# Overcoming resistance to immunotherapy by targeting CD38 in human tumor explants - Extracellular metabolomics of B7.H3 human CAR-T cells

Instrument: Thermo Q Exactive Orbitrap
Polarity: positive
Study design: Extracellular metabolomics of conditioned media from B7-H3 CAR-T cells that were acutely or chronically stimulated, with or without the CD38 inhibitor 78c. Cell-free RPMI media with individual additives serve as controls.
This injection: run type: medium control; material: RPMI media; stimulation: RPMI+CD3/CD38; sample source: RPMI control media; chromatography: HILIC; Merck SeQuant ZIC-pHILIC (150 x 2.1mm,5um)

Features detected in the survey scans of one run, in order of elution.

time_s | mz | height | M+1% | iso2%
362 | 118.079 | 6.9e5 | - | -
362 | 236.125 | 6.0e5 | - | -
363 | 132.117 | 1.0e6 | - | -
363 | 217.082 | 8.9e5 | - | -
363 | 132.113 | 8.5e5 | - | -
363 | 82.065 | 7.1e5 | - | -
363 | 371.237 | 3.5e5 | - | -
364 | 119.084 | 2.5e6 | - | -
364 | 140.068 | 1.7e6 | - | -
364 | 257.147 | 1.3e6 | - | -
364 | 288.192 | 6.1e5 | - | -
364 | 309.127 | 3.4e5 | - | -
365 | 86.094 | 1.7e6 | - | -
365 | 291.203 | 7.7e5 | - | -
365 | 123.041 | 6.0e5 | - | -
365 | 156.042 | 5.7e5 | - | -
365 | 237.196 | 4.4e5 | - | -
366 | 118.095 | 7.3e5 | - | -
366 | 201.168 | 3.8e5 | - | -
367 | 118.120 | 1.1e6 | - | -
367 | 203.055 | 4.9e5 | - | -
368 | 276.108 | 8.7e5 | - | -
368 | 205.085 | 5.8e5 | - | -
368 | 225.087 | 3.8e5 | - | -
370 | 118.066 | 3.1e6 | - | -
370 | 171.028 | 4.3e5 | - | -
370 | 304.150 | 2.8e5 | - | -
371 | 188.060 | 8.2e5 | - | -
372 | 248.149 | 1.1e6 | - | -
372 | 150.049 | 8.9e5 | - | -
372 | 86.099 | 8.0e5 | - | -
372 | 90.066 | 7.5e5 | - | -
372 | 150.046 | 4.3e5 | - | -
372 | 175.087 | 3.4e5 | - | -
372 | 173.056 | 2.6e5 | - | -
373 | 150.051 | 1.6e6 | - | -
373 | 322.176 | 3.8e5 | - | -
373 | 150.078 | 3.2e5 | - | -
374 | 227.079 | 1.4e6 | - | -
374 | 150.009 | 8.3e5 | - | -
374 | 337.162 | 6.5e5 | - | -
374 | 239.086 | 5.1e5 | - | -
374 | 217.105 | 3.9e5 | - | -
374 | 131.163 | 3.0e5 | - | -
375 | 170.060 | 2.3e6 | - | -
375 | 150.067 | 1.3e6 | - | -
375 | 143.073 | 1.0e6 | - | -
375 | 273.160 | 3.2e5 | - | -
376 | 409.187 | 1.7e6 | 22 | -
376 | 249.061 | 1.4e6 | - | -
376 | 206.095 | 9.5e5 | - | -
376 | 243.053 | 8.8e5 | - | -
376 | 133.026 | 7.2e5 | - | -
376 | 142.065 | 6.9e5 | - | -
376 | 117.057 | 6.7e5 | - | -
376 | 189.067 | 6.0e5 | - | -
376 | 115.123 | 3.0e5 | - | -
378 | 213.087 | 3.7e5 | - | -
379 | 109.063 | 2.3e6 | - | -
379 | 208.118 | 1.9e6 | - | -
379 | 188.080 | 1.4e6 | - | -
379 | 205.107 | 1.3e6 | - | -
379 | 190.078 | 1.1e6 | - | -
379 | 205.105 | 9.6e5 | - | -
379 | 145.084 | 7.2e5 | - | -
379 | 107.066 | 6.5e5 | - | -
379 | 160.095 | 6.0e5 | - | -
379 | 160.076 | 5.8e5 | - | -
379 | 205.082 | 5.0e5 | - | -
379 | 136.031 | 4.9e5 | - | -
379 | 74.024 | 4.2e5 | - | -
379 | 191.085 | 3.0e5 | - | -
379 | 205.176 | 2.9e5 | - | -
379 | 289.118 | 2.8e5 | - | -
380 | 87.026 | 2.2e6 | - | -
380 | 130.065 | 9.3e5 | - | -
380 | 146.081 | 6.7e5 | - | -
380 | 115.054 | 6.6e5 | - | -
380 | 135.036 | 6.2e5 | - | -
380 | 140.044 | 6.2e5 | - | -
380 | 282.120 | 5.6e5 | - | -
380 | 85.029 | 5.3e5 | - | -
380 | 155.075 | 3.2e5 | - | -
380 | 75.026 | 3.0e5 | - | -
380 | 214.099 | 2.6e5 | - | -
381 | 151.058 | 2.8e6 | - | -
381 | 105.037 | 9.8e5 | - | -
381 | 134.031 | 8.7e5 | - | -
381 | 160.108 | 7.8e5 | - | -
381 | 164.092 | 2.8e5 | - | -
382 | 150.052 | 2.9e6 | - | -
382 | 158.068 | 1.9e6 | - | -
382 | 106.049 | 1.4e6 | - | -
382 | 150.107 | 9.6e5 | - | -
382 | 194.022 | 8.3e5 | - | -
382 | 100.051 | 7.5e5 | - | -
382 | 105.001 | 6.0e5 | - | -
382 | 115.021 | 5.7e5 | - | -
382 | 222.116 | 3.1e5 | - | -
382 | 187.072 | 2.9e5 | - | -
